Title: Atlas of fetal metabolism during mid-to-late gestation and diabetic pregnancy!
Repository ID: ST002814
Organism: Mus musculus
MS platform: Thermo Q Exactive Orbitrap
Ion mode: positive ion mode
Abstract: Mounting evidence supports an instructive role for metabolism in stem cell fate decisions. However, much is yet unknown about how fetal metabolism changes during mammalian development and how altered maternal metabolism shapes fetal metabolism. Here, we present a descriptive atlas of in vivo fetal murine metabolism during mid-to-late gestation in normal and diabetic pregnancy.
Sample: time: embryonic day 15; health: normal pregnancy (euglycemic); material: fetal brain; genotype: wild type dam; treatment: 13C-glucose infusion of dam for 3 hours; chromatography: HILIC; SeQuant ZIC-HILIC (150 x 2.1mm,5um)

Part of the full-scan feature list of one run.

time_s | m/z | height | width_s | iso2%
1135 | 300.810 | 8.4e4 | 27 | -
1135 | 262.855 | 6.9e4 | 23 | -
1135 | 422.813 | 6.8e4 | 27 | -
1135 | 362.810 | 5.2e4 | 27 | -
1135 | 198.922 | 5.2e4 | 54 | -
1135 | 354.778 | 4.0e4 | 30 | -
1135 | 176.866 | 3.8e4 | 17 | -
1135 | 176.883 | 3.5e4 | 23 | -
1135 | 524.767 | 2.3e4 | 34 | -
1135 | 98.926 | 2.1e4 | 27 | -
1135 | 153.957 | 2.1e4 | 96 | -
1135 | 176.859 | 2.1e4 | 13 | -
1135 | 222.901 | 1.9e4 | 23 | -
1135 | 562.723 | 1.7e4 | 54 | -
1135 | 176.892 | 1.6e4 | 17 | -
1135 | 164.897 | 1.5e4 | 30 | -
1135 | 176.864 | 1.5e4 | 20 | -
1135 | 944.575 | 1.4e4 | 37 | -
1135 | 212.074 | 1.4e4 | 37 | -
1135 | 598.679 | 1.3e4 | 58 | -
1135 | 498.725 | 1.3e4 | 54 | -
1135 | 482.750 | 1.2e4 | 27 | -
1135 | 611.701 | 1.2e4 | 54 | -
1135 | 157.979 | 1.2e4 | 89 | -
1135 | 245.978 | 1.2e4 | 37 | -
1135 | 176.906 | 1.1e4 | 23 | -
1135 | 683.692 | 1.1e4 | 44 | -
1135 | 652.692 | 1.1e4 | 34 | -
1135 | 112.931 | 1.1e4 | 92 | -
1135 | 734.670 | 1.0e4 | 34 | -
1135 | 946.572 | 1.0e4 | 30 | -
1135 | 351.098 | 9.7e3 | 17 | -
1135 | 436.724 | 9.5e3 | 61 | -
1135 | 212.116 | 9.4e3 | 41 | -
1135 | 753.647 | 8.9e3 | 34 | -
1135 | 784.614 | 8.3e3 | 37 | -
1135 | 178.902 | 8.0e3 | 37 | -
1135 | 569.710 | 7.7e3 | 47 | -
1135 | 791.636 | 7.5e3 | 30 | -
1135 | 166.086 | 6.1e3 | 41 | -
1138 | 314.786 | 2.0e5 | 27 | -
1138 | 238.875 | 1.8e5 | 23 | -
1138 | 322.857 | 1.6e5 | 27 | -
1138 | 438.786 | 1.2e5 | 27 | -
1138 | 460.768 | 9.7e4 | 34 | -
1138 | 180.871 | 9.5e4 | 23 | -
1138 | 476.742 | 9.0e4 | 54 | -
1138 | 622.724 | 8.7e4 | 58 | -
1138 | 234.839 | 8.5e4 | 23 | -
1138 | 316.784 | 7.7e4 | 23 | -
1138 | 79.990 | 7.6e4 | 27 | -
1138 | 660.680 | 6.5e4 | 51 | 47
1138 | 522.769 | 6.4e4 | 34 | -
1138 | 398.768 | 5.4e4 | 37 | -
1138 | 440.784 | 4.5e4 | 23 | -
1138 | 414.743 | 4.2e4 | 51 | -
1138 | 560.724 | 3.8e4 | 58 | -
1138 | 624.723 | 3.7e4 | 58 | 22
1138 | 478.740 | 3.6e4 | 54 | -
1138 | 172.919 | 3.5e4 | 78 | -
1138 | 462.766 | 3.4e4 | 34 | -
1138 | 722.680 | 3.1e4 | 58 | -
1138 | 676.654 | 3.1e4 | 58 | -
1138 | 540.740 | 3.0e4 | 54 | -
1138 | 324.854 | 3.0e4 | 30 | -
1138 | 370.752 | 3.0e4 | 34 | -
1138 | 822.636 | 2.6e4 | 44 | -
1138 | 421.172 | 2.4e4 | 75 | -
1138 | 160.846 | 2.1e4 | 20 | -
1138 | 424.810 | 2.1e4 | 30 | -
1138 | 160.894 | 2.1e4 | 23 | -
1138 | 844.618 | 2.0e4 | 41 | -
1138 | 740.653 | 1.9e4 | 51 | 94
1138 | 160.878 | 1.9e4 | 30 | -
1138 | 416.740 | 1.9e4 | 51 | -
1138 | 160.894 | 1.9e4 | 20 | -
1138 | 724.679 | 1.8e4 | 41 | -
1138 | 824.635 | 1.6e4 | 47 | -
1138 | 280.827 | 1.6e4 | 20 | -
1138 | 806.662 | 1.5e4 | 37 | -
1138 | 160.925 | 1.5e4 | 20 | -
1138 | 782.616 | 1.4e4 | 41 | -
1138 | 342.827 | 1.3e4 | 13 | -
1138 | 273.073 | 1.3e4 | 37 | -
1138 | 372.751 | 1.3e4 | 30 | -
1138 | 356.776 | 1.2e4 | 27 | -
1138 | 711.656 | 1.1e4 | 47 | -
1138 | 882.571 | 1.0e4 | 37 | -
1138 | 783.647 | 1.0e4 | 27 | -
1138 | 318.782 | 1.0e4 | 20 | -
1138 | 808.659 | 9.0e3 | 27 | -
1138 | 350.006 | 8.9e3 | 61 | -
1138 | 260.898 | 8.8e3 | 68 | -
1138 | 81.988 | 8.8e3 | 17 | -
1138 | 514.698 | 8.3e3 | 44 | -
1138 | 718.644 | 7.5e3 | 24 | -
1138 | 83.061 | 7.2e3 | 224 | -
1138 | 200.183 | 6.5e3 | 315 | -
1141 | 288.006 | 9.8e4 | 61 | 15
1141 | 243.980 | 8.2e4 | 41 | -
1141 | 638.698 | 7.4e4 | 58 | -
1141 | 277.094 | 7.2e4 | 78 | 14
1141 | 538.742 | 6.4e4 | 54 | -
1141 | 176.867 | 4.8e4 | 23 | -
1141 | 232.040 | 4.7e4 | 71 | -
1141 | 640.696 | 4.5e4 | 58 | 33
1141 | 240.873 | 4.3e4 | 23 | -
1141 | 760.636 | 3.7e4 | 47 | 62
1141 | 137.980 | 3.7e4 | 96 | -
1141 | 176.899 | 3.2e4 | 20 | -
1141 | 738.653 | 3.0e4 | 51 | -
1141 | 94.954 | 2.9e4 | 30 | -
1141 | 176.937 | 2.8e4 | 27 | -
1141 | 576.698 | 2.7e4 | 58 | -
1141 | 860.592 | 2.4e4 | 41 | -
1141 | 94.939 | 2.3e4 | 17 | -
1141 | 678.652 | 2.1e4 | 51 | -
1141 | 776.609 | 1.7e4 | 51 | -
1141 | 160.922 | 1.6e4 | 30 | -
1141 | 840.610 | 1.4e4 | 44 | -
1141 | 176.810 | 1.4e4 | 27 | -
1141 | 798.591 | 1.4e4 | 54 | -
1141 | 578.696 | 1.3e4 | 54 | -
1141 | 692.679 | 1.3e4 | 47 | -
1141 | 876.566 | 1.3e4 | 51 | -
1141 | 842.613 | 1.3e4 | 30 | -
1141 | 792.634 | 1.2e4 | 23 | -
1141 | 650.688 | 1.2e4 | 47 | -
1141 | 803.625 | 1.2e4 | 17 | -
1141 | 380.782 | 1.1e4 | 34 | -
1141 | 680.652 | 1.1e4 | 51 | -
1141 | 198.898 | 1.1e4 | 37 | -
1141 | 250.037 | 1.1e4 | 68 | -
1141 | 800.588 | 1.0e4 | 47 | -
1141 | 698.634 | 9.8e3 | 51 | -
1141 | 962.546 | 9.1e3 | 41 | -
1141 | 592.723 | 8.8e3 | 47 | -
1141 | 682.661 | 8.8e3 | 61 | -
1141 | 900.543 | 8.2e3 | 44 | -
1141 | 700.633 | 7.5e3 | 17 | -
1141 | 128.107 | 7.5e3 | 597 | -
1141 | 81.017 | 6.8e3 | 560 | -
1145 | 102.055 | 3.2e4 | 656 | -
1145 | 176.848 | 3.1e4 | 30 | -
1145 | 400.766 | 1.9e4 | 34 | -
1145 | 838.610 | 1.9e4 | 51 | -
1145 | 94.906 | 1.8e4 | 10 | -
1145 | 960.548 | 1.4e4 | 27 | -
1145 | 691.680 | 1.4e4 | 34 | -
1145 | 778.608 | 1.3e4 | 51 | -
1145 | 649.688 | 1.3e4 | 44 | -
1145 | 700.666 | 1.1e4 | 47 | -
1145 | 710.657 | 1.1e4 | 41 | -
1145 | 568.711 | 8.9e3 | 54 | -
1148 | 750.644 | 1.4e4 | 30 | -
1148 | 669.666 | 1.2e4 | 47 | -
1148 | 719.643 | 9.6e3 | 44 | -
1148 | 699.666 | 9.4e3 | 47 | -
1148 | 619.688 | 9.2e3 | 47 | -
1148 | 250.039 | 8.9e3 | 48 | -
1148 | 811.612 | 8.9e3 | 27 | -
1148 | 898.547 | 8.9e3 | 44 | -
1148 | 614.653 | 6.7e3 | 41 | -
1151 | 668.666 | 9.1e3 | 51 | -
1151 | 749.644 | 8.6e3 | 20 | -
1151 | 618.689 | 8.0e3 | 47 | -
1151 | 139.978 | 6.6e3 | 92 | -
1158 | 599.711 | 7.3e3 | 41 | -
1158 | 197.153 | 6.0e3 | 24 | -
1158 | 166.143 | 5.7e3 | 54 | -
1158 | 101.071 | 5.3e3 | 139 | -
1162 | 99.055 | 5.7e3 | 207 | -
1162 | 184.133 | 5.0e3 | 48 | -
1165 | 156.980 | 6.1e3 | 27 | -
1165 | 90.111 | 5.9e3 | 58 | -
1165 | 579.701 | 5.4e3 | 21 | -
1172 | 212.056 | 1.6e4 | 27 | -
1172 | 250.094 | 5.7e3 | 24 | -
1172 | 600.655 | 5.1e3 | 20 | -
1175 | 418.754 | 1.5e4 | 34 | -
1175 | 536.667 | 9.0e3 | 30 | -
1175 | 181.122 | 4.8e3 | 27 | -
1179 | 212.052 | 1.2e4 | 41 | -
1179 | 212.074 | 1.0e4 | 44 | -
1179 | 374.774 | 8.6e3 | 27 | -
1179 | 500.700 | 6.8e3 | 13 | -
1179 | 456.720 | 6.5e3 | 27 | -
1179 | 124.040 | 5.5e3 | 41 | -
1179 | 112.076 | 5.1e3 | 87 | -
1179 | 288.195 | 5.0e3 | 48 | -
1182 | 336.809 | 2.5e4 | 38 | -
1182 | 212.136 | 1.7e4 | 17 | -
1182 | 372.777 | 1.6e4 | 38 | -
1182 | 332.788 | 1.4e4 | 41 | -
1182 | 454.723 | 1.3e4 | 38 | -
1182 | 292.829 | 9.4e3 | 31 | -
1182 | 538.665 | 6.7e3 | 20 | -
1182 | 250.806 | 6.5e3 | 20 | -
1182 | 228.885 | 6.0e3 | 31 | -
1182 | 334.787 | 5.9e3 | 17 | -
1182 | 110.060 | 5.7e3 | 197 | -
1182 | 288.252 | 4.4e3 | 63 | -
1186 | 254.864 | 3.1e4 | 44 | -
1186 | 234.864 | 2.8e4 | 37 | -
1186 | 250.842 | 2.7e4 | 44 | -
1186 | 290.831 | 1.9e4 | 41 | -
1186 | 212.851 | 1.3e4 | 41 | -
1186 | 520.692 | 1.0e4 | 34 | -
1186 | 332.840 | 1.0e4 | 34 | -
1186 | 387.962 | 7.3e3 | 38 | -
1186 | 440.745 | 7.0e3 | 34 | -
1186 | 256.862 | 6.0e3 | 24 | -
1186 | 446.793 | 5.9e3 | 17 | -
1186 | 201.123 | 5.9e3 | 44 | -
1186 | 280.843 | 5.5e3 | 30 | -
1186 | 522.691 | 5.5e3 | 17 | -
1189 | 320.836 | 1.7e4 | 31 | -
1189 | 438.749 | 1.4e4 | 44 | -
1189 | 236.863 | 1.2e4 | 41 | -
1189 | 402.781 | 9.6e3 | 38 | -
1189 | 276.855 | 8.2e3 | 27 | -
1189 | 376.801 | 6.7e3 | 30 | -
1192 | 152.920 | 3.3e4 | 85 | -
1192 | 194.876 | 2.9e4 | 82 | -
1192 | 274.857 | 2.3e4 | 31 | -
1192 | 356.802 | 1.8e4 | 38 | -
1192 | 316.814 | 1.6e4 | 31 | -
1192 | 216.909 | 1.6e4 | 78 | -
1192 | 174.895 | 1.5e4 | 45 | -
1192 | 154.917 | 9.9e3 | 45 | -
1192 | 358.800 | 8.9e3 | 30 | -
1192 | 322.831 | 7.8e3 | 24 | -
1192 | 212.911 | 7.7e3 | 21 | -
1192 | 504.719 | 7.6e3 | 17 | -
1192 | 294.885 | 6.7e3 | 14 | -
1192 | 252.840 | 6.7e3 | 30 | -
1192 | 628.732 | 6.2e3 | 14 | -
1196 | 238.890 | 2.5e4 | 31 | -
1196 | 250.896 | 1.1e4 | 28 | -
1196 | 422.774 | 1.0e4 | 24 | -
1196 | 366.821 | 1.0e4 | 21 | -
1196 | 316.867 | 8.4e3 | 24 | -
1196 | 235.902 | 8.0e3 | 38 | -
1196 | 428.821 | 7.6e3 | 24 | -
1196 | 410.818 | 7.2e3 | 14 | -
1196 | 282.880 | 7.1e3 | 14 | -
1196 | 371.988 | 7.1e3 | 17 | -
1196 | 360.828 | 6.2e3 | 14 | -
1199 | 218.891 | 3.7e4 | 28 | 30
1199 | 156.945 | 2.9e4 | 38 | -
1199 | 266.865 | 2.4e4 | 28 | -
1199 | 258.883 | 2.0e4 | 24 | -
1199 | 142.026 | 1.9e4 | 87 | -
1199 | 202.891 | 1.4e4 | 31 | -
1199 | 200.935 | 1.0e4 | 31 | -
1199 | 372.862 | 6.1e3 | 17 | -
1199 | 215.969 | 5.9e3 | 21 | -
1199 | 296.882 | 5.7e3 | 21 | -
1199 | 304.862 | 5.2e3 | 14 | -
1203 | 136.946 | 2.8e4 | 38 | -
1203 | 234.869 | 2.4e4 | 24 | -
1203 | 146.925 | 1.7e4 | 35 | -
1203 | 222.916 | 1.6e4 | 35 | -
1203 | 300.840 | 1.2e4 | 28 | -
1203 | 234.922 | 1.2e4 | 39 | -
1203 | 328.864 | 1.2e4 | 28 | -
1203 | 196.878 | 1.2e4 | 31 | -
1203 | 211.957 | 1.2e4 | 35 | -
1203 | 235.956 | 1.0e4 | 45 | -
1203 | 394.844 | 1.0e4 | 21 | -
1203 | 244.883 | 9.3e3 | 24 | -
1203 | 266.906 | 8.1e3 | 21 | -
1203 | 350.846 | 7.6e3 | 14 | -
1203 | 244.924 | 7.2e3 | 38 | -
1203 | 260.881 | 6.2e3 | 18 | -
1203 | 152.923 | 6.1e3 | 18 | -
1203 | 182.948 | 6.0e3 | 18 | -
1206 | 209.068 | 5.2e4 | 103 | -
1206 | 184.919 | 5.1e4 | 39 | -
1206 | 178.902 | 2.4e4 | 38 | -
1206 | 272.032 | 2.1e4 | 42 | -
1206 | 158.922 | 1.5e4 | 39 | -
1206 | 289.933 | 1.4e4 | 39 | -
1206 | 180.904 | 1.3e4 | 31 | -
1206 | 356.888 | 1.2e4 | 39 | -
1206 | 228.006 | 8.6e3 | 42 | -
1206 | 278.911 | 7.2e3 | 28 | -
1206 | 290.917 | 7.0e3 | 32 | -
1206 | 212.940 | 6.9e3 | 32 | -
1206 | 356.014 | 6.4e3 | 18 | -
1206 | 214.935 | 5.7e3 | 21 | -
1206 | 161.092 | 5.0e3 | 18 | -
1206 | 312.024 | 4.5e3 | 14 | -
1206 | 137.081 | 4.1e3 | 35 | -
1210 | 202.917 | 3.8e4 | 35 | 25
1210 | 218.895 | 2.9e4 | 42 | -
1210 | 219.929 | 1.5e4 | 39 | -
1210 | 212.117 | 1.5e4 | 46 | -
1210 | 250.891 | 1.2e4 | 32 | -
1210 | 312.899 | 1.1e4 | 32 | -
1210 | 284.866 | 1.0e4 | 28 | -
1210 | 308.881 | 7.9e3 | 49 | -
1210 | 312.891 | 7.4e3 | 35 | -
1210 | 500.868 | 6.1e3 | 28 | -
1210 | 138.944 | 6.0e3 | 28 | -
1210 | 175.118 | 5.8e3 | 132 | -
1210 | 322.902 | 5.0e3 | 35 | -
1213 | 242.909 | 1.8e4 | 39 | -
1213 | 212.050 | 1.5e4 | 25 | -
1213 | 378.871 | 1.0e4 | 46 | -
1213 | 111.080 | 5.5e3 | 35 | -
1213 | 276.885 | 5.5e3 | 24 | -
1213 | 438.837 | 5.1e3 | 31 | -
1213 | 138.066 | 4.0e3 | 39 | -
1217 | 183.137 | 4.7e3 | 84 | -
1217 | 207.072 | 3.9e3 | 24 | -
1220 | 212.139 | 1.1e4 | 53 | -
1220 | 205.118 | 4.9e3 | 94 | -
1220 | 181.122 | 4.6e3 | 38 | -
1220 | 331.001 | 4.1e3 | 35 | -
1224 | 445.163 | 7.4e3 | 118 | -
1224 | 296.917 | 5.1e3 | 66 | -
1227 | 212.015 | 1.8e4 | 59 | -
1227 | 184.961 | 1.1e4 | 155 | -
1227 | 392.286 | 5.1e3 | 66 | -
1227 | 192.159 | 4.7e3 | 39 | -
1231 | 226.936 | 2.3e4 | 158 | -
1231 | 250.932 | 7.6e3 | 152 | -
1234 | 212.121 | 7.6e3 | 49 | -
1234 | 118.050 | 6.6e3 | 203 | -
1234 | 298.920 | 6.2e3 | 141 | -
1234 | 284.919 | 5.2e3 | 42 | -
1238 | 406.886 | 7.8e3 | 145 | -
1238 | 306.927 | 6.5e3 | 145 | -
1238 | 484.893 | 6.1e3 | 148 | -
1238 | 284.196 | 5.5e3 | 104 | -
1238 | 187.144 | 5.3e3 | 17 | -
1238 | 161.050 | 5.3e3 | 148 | -
1238 | 274.935 | 4.9e3 | 59 | -
1238 | 152.070 | 4.7e3 | 94 | -
1241 | 140.971 | 3.8e4 | 159 | -
1241 | 308.090 | 7.7e3 | 173 | -
1241 | 154.086 | 5.3e3 | 56 | -
1241 | 244.226 | 3.9e3 | 31 | -
1245 | 212.103 | 3.9e4 | 81 | -
1245 | 292.907 | 7.9e3 | 155 | -
1245 | 129.066 | 7.1e3 | 200 | -
1245 | 196.125 | 4.6e3 | 59 | -
1245 | 257.967 | 4.5e3 | 42 | -
1245 | 161.092 | 4.0e3 | 24 | -
1248 | 142.948 | 2.5e4 | 175 | -
1248 | 212.053 | 1.4e4 | 35 | -
1248 | 196.966 | 1.3e4 | 158 | -
1248 | 362.896 | 1.0e4 | 151 | -
1248 | 180.963 | 9.3e3 | 148 | -
1248 | 382.199 | 6.5e3 | 131 | -
1248 | 239.931 | 5.2e3 | 131 | -
1248 | 112.051 | 4.5e3 | 56 | -
1248 | 201.148 | 4.1e3 | 28 | -
1248 | 221.023 | 4.0e3 | 52 | -
1252 | 212.127 | 4.5e4 | 83 | -
1252 | 212.178 | 3.7e4 | 63 | -
1252 | 423.181 | 6.8e3 | 142 | -
1252 | 144.043 | 6.6e3 | 159 | -
1252 | 280.910 | 6.2e3 | 124 | -
1252 | 103.087 | 4.3e3 | 28 | -
1255 | 340.914 | 1.6e4 | 165 | -
1255 | 164.930 | 1.5e4 | 172 | -
1255 | 124.040 | 1.1e4 | 21 | -
1255 | 188.091 | 6.8e3 | 214 | -
1255 | 161.998 | 5.8e3 | 145 | -
1255 | 116.107 | 4.9e3 | 56 | -
1259 | 198.961 | 1.3e4 | 152 | -
1259 | 370.232 | 5.1e3 | 87 | -
1259 | 299.257 | 5.0e3 | 35 | -
1259 | 225.122 | 4.8e3 | 21 | -
1259 | 208.154 | 4.1e3 | 32 | -
1262 | 264.933 | 6.9e3 | 148 | -
1262 | 201.123 | 5.3e3 | 106 | -
1262 | 189.123 | 4.9e3 | 81 | -
1262 | 242.998 | 4.9e3 | 83 | -
1262 | 358.886 | 4.6e3 | 63 | -
1262 | 118.100 | 4.0e3 | 35 | -
1266 | 212.175 | 4.0e4 | 38 | -
1266 | 219.982 | 3.9e4 | 172 | -
1266 | 163.032 | 1.9e4 | 165 | -
1266 | 294.055 | 7.7e3 | 148 | -
1266 | 342.169 | 4.0e3 | 52 | -
1269 | 120.023 | 1.5e4 | 207 | -
1273 | 296.925 | 2.3e4 | 179 | -
1273 | 359.921 | 1.1e4 | 148 | -
1273 | 102.013 | 8.0e3 | 163 | -
1273 | 299.955 | 5.3e3 | 49 | -
1273 | 419.913 | 4.3e3 | 62 | -
1273 | 288.194 | 4.1e3 | 24 | -
1276 | 223.953 | 8.3e3 | 148 | -
1276 | 288.252 | 4.6e3 | 52 | -
1276 | 255.231 | 4.1e3 | 62 | -
1280 | 212.052 | 1.6e4 | 31 | -
1280 | 228.950 | 1.5e4 | 155 | -
